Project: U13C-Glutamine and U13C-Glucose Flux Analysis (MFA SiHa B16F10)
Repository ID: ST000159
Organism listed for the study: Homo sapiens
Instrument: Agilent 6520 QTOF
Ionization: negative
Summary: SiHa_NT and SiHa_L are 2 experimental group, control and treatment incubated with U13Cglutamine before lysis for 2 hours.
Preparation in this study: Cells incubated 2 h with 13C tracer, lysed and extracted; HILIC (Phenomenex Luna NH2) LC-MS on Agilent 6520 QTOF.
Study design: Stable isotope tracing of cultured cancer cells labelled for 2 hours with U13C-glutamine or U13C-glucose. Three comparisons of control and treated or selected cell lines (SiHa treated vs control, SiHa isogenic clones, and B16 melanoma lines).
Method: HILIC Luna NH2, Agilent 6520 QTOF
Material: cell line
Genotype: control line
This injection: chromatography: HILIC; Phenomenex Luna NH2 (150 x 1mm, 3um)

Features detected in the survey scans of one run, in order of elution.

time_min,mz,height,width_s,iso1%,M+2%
13.28,336.906,1.4e3,58,26,-
13.30,434.855,2.5e3,52,-,-
13.30,506.831,2.0e3,48,-,-
13.30,222.928,1.9e3,50,-,-
13.30,176.929,1.7e3,71,-,-
13.30,254.903,1.1e3,5,-,-
13.32,238.957,1.5e3,19,-,-
13.32,450.834,1.3e3,30,-,-
13.32,406.158,1.1e3,107,-,-
13.33,94.981,2.6e3,102,-,-
13.33,540.815,1.2e3,13,-,-
13.33,244.906,1.2e3,27,-,-
13.35,440.865,2.8e3,33,-,-
13.35,512.831,1.7e3,42,-,-
13.35,594.779,1.1e3,21,-,-
13.37,289.069,1.3e3,7,-,-
13.38,131.082,3.7e3,46,-,-
13.38,263.006,2.5e3,11,-,-
13.38,333.063,1.1e3,10,-,-
13.38,255.020,1.0e3,6,-,-
13.40,155.009,1.5e3,6,-,-
13.40,368.886,1.4e3,13,-,-
13.40,322.886,1.3e3,20,-,-
13.40,193.056,1.2e3,14,-,-
13.42,253.021,1.1e3,36,-,-
13.45,299.968,1.3e3,16,-,-
13.47,289.063,1.4e3,15,-,-
13.47,192.071,1.3e3,6,-,-
13.50,157.021,2.7e3,18,-,-
13.50,365.944,1.6e3,12,-,-
13.53,134.037,3.9e3,18,-,-
13.53,259.977,2.3e3,18,-,-
13.53,155.013,1.6e3,11,-,-
13.53,178.981,1.0e3,10,-,-
13.55,254.960,3.2e3,64,-,-
13.57,156.019,2.6e3,16,-,-
13.57,194.005,1.7e3,17,-,-
13.57,261.983,1.2e3,11,-,-
13.57,305.072,1.0e3,10,-,-
13.57,301.060,1.0e3,5,-,-
13.58,236.015,1.4e3,16,-,-
13.58,383.969,1.2e3,25,-,-
13.60,133.037,2.2e3,9,-,-
13.60,136.043,2.0e3,15,-,-
13.60,274.996,1.8e3,5,-,-
13.60,154.058,1.6e3,8,-,-
13.60,285.098,1.5e3,25,-,-
13.60,306.077,1.2e3,29,-,-
13.62,277.002,2.5e3,26,-,-
13.62,339.068,2.1e3,6,-,-
13.62,131.045,1.7e3,17,-,-
13.62,421.955,1.7e3,25,-,-
13.62,253.030,1.4e3,25,-,-
13.62,352.949,1.3e3,9,-,-
13.62,307.979,1.2e3,17,-,-
13.63,173.043,3.5e3,20,-,-
13.63,487.928,1.5e3,25,-,-
13.63,320.100,1.5e3,11,-,-
13.63,342.079,1.4e3,12,-,-
13.63,317.996,1.3e3,17,-,-
13.65,313.985,4.1e3,21,-,-
13.65,250.033,2.7e3,19,-,-
13.65,361.051,2.3e3,17,-,-
13.65,341.076,1.9e3,11,-,-
13.65,359.042,1.8e3,15,-,-
13.65,363.058,1.8e3,15,-,-
13.65,362.053,1.8e3,12,-,-
13.65,382.968,1.6e3,21,-,-
13.65,211.030,1.5e3,21,-,-
13.65,340.073,1.3e3,14,-,-
13.65,228.049,1.2e3,10,-,-
13.65,364.061,1.2e3,15,-,-
13.65,391.283,1.1e3,48,-,-
13.65,251.055,1.1e3,13,-,-
13.65,318.998,1.0e3,10,-,-
13.67,339.071,2.5e3,13,-,-
13.67,315.081,2.2e3,14,-,-
13.67,485.921,2.0e3,25,39,-
13.67,285.998,1.9e3,21,-,-
13.67,337.063,1.8e3,14,-,-
13.67,362.059,1.7e3,15,-,-
13.67,288.003,1.3e3,18,-,-
13.68,130.042,3.4e3,17,-,-
13.68,315.990,2.7e3,17,-,-
13.68,419.949,2.5e3,23,-,-
13.68,319.094,2.0e3,15,-,-
13.68,252.037,2.0e3,14,-,-
13.68,253.035,1.4e3,16,-,-
13.68,399.037,1.2e3,11,-,-
13.68,401.042,1.2e3,15,-,-
13.68,380.965,1.2e3,18,-,-
13.68,227.200,1.0e3,24,-,-
13.70,210.026,3.2e3,21,-,-
13.70,317.088,2.7e3,13,-,-
13.70,381.962,2.6e3,22,-,-
13.70,278.006,2.0e3,22,-,-
13.70,129.040,1.3e3,12,-,-
13.70,525.912,1.2e3,26,-,-
13.70,360.045,1.1e3,13,-,-
13.70,467.015,1.0e3,14,-,-
